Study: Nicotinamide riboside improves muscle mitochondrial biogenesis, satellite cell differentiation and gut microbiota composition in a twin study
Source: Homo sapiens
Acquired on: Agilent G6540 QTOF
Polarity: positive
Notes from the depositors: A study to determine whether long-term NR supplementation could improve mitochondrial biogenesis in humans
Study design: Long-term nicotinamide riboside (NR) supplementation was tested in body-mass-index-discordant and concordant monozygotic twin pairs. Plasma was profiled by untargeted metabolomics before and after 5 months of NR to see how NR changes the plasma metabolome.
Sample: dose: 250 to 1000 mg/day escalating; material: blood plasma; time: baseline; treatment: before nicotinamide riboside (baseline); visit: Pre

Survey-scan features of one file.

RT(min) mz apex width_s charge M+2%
7.02 259.023 4.7e2 4 - -
7.02 272.231 4.6e2 12 - -
7.02 312.361 4.2e2 2 - -
7.02 198.157 4.1e2 15 - -
7.04 364.341 8.1e2 14 - -
7.04 395.356 6.6e2 7 - -
7.04 152.118 6.2e2 12 - -
7.04 557.446 4.9e2 19 - -
7.04 363.311 3.9e2 7 - -
7.05 145.076 6.4e2 7 - -
7.05 242.223 5.5e2 13 - -
7.06 125.107 1.8e3 74 - -
7.06 392.288 1.1e3 44 - -
7.06 137.070 4.0e2 15 - -
7.06 158.963 3.8e2 12 - -
7.09 227.174 8.2e2 15 - -
7.09 125.986 6.2e2 16 - -
7.10 308.293 8.5e2 6 - -
7.11 184.985 1.0e3 9 - -
7.11 243.287 5.0e2 18 - -
7.12 205.155 7.0e2 4 - -
7.12 469.391 4.3e2 15 - -
7.13 162.111 5.8e2 9 - -
7.13 162.125 4.3e2 22 - -
7.13 172.955 4.1e2 6 - -
7.13 453.399 3.9e2 7 - -
7.14 116.070 1.3e3 3 - -
7.14 325.201 5.2e2 9 - -
7.14 340.349 4.2e2 10 - -
7.15 130.097 1.1e3 4 - -
7.15 520.120 7.9e2 3 - -
7.15 521.128 5.1e2 2 - -
7.16 158.092 8.9e2 3 - -
7.16 628.498 4.7e2 9 - -
7.16 266.223 4.5e2 12 - -
7.16 137.071 4.3e2 9 - -
7.16 186.983 4.1e2 6 - -
7.16 364.338 4.1e2 5 - -
7.17 145.074 4.4e2 4 - -
7.18 165.113 4.7e2 6 - -
7.19 229.200 6.8e2 4 - -
7.19 336.323 6.4e2 4 - -
7.19 384.401 6.1e2 4 - -
7.19 208.136 5.2e2 9 - -
7.19 203.065 4.8e2 12 - -
7.20 199.129 7.6e2 20 - -
7.20 367.991 4.2e2 9 - -
7.21 103.050 7.2e2 6 - -
7.21 226.180 5.4e2 12 - -
7.21 239.149 4.4e2 6 - -
7.22 167.013 6.3e2 6 - -
7.22 439.383 6.3e2 5 - -
7.22 210.161 5.1e2 6 - -
7.23 114.056 5.8e2 9 - -
7.23 425.368 4.4e2 14 - -
7.25 222.113 1.3e3 3 - -
7.25 276.196 7.9e2 12 - -
7.25 322.282 4.6e2 4 - -
7.25 924.013 3.9e2 38 - -
7.25 453.394 3.8e2 3 - -
7.26 614.484 8.0e2 37 - -
7.26 208.133 6.9e2 8 - -
7.27 212.143 7.4e2 15 - -
7.27 336.319 6.2e2 5 - -
7.28 123.055 4.7e2 8 - -
7.29 84.080 2.1e3 2 - -
7.29 347.139 1.9e3 2 - -
7.29 142.098 9.3e2 2 - -
7.29 169.096 8.9e2 3 - -
7.29 493.123 7.5e2 4 - -
7.29 492.115 7.1e2 4 - -
7.29 369.119 5.7e2 2 - -
7.29 170.129 4.3e2 6 - -
7.29 247.039 4.3e2 4 - -
7.29 385.348 3.9e2 5 - -
7.30 129.102 1.5e3 4 - -
7.30 255.156 8.4e2 3 - -
7.30 515.104 6.2e2 2 - -
7.30 809.557 5.2e2 2 - -
7.30 229.201 5.0e2 6 - -
7.30 231.065 4.5e2 4 - -
7.32 227.174 7.8e2 5 - -
7.32 644.493 4.0e2 5 - -
7.33 225.133 9.6e2 9 - -
7.33 199.129 7.1e2 6 - -
7.33 168.124 6.8e2 6 - -
7.33 272.233 5.6e2 12 - -
7.33 378.322 5.0e2 4 - -
7.34 340.350 4.6e2 7 - -
7.34 184.143 4.2e2 12 - -
7.36 70.065 1.6e3 3 - -
7.36 182.985 1.3e3 12 - -
7.36 266.222 5.4e2 7 - -
7.36 538.536 4.2e2 5 - -
7.37 213.196 4.8e2 4 - -
7.37 409.369 4.2e2 11 - -
7.38 336.317 5.7e2 4 - -
7.39 111.055 6.3e2 6 - -
7.39 571.462 4.9e2 10 - -
7.39 312.325 4.8e2 10 - -
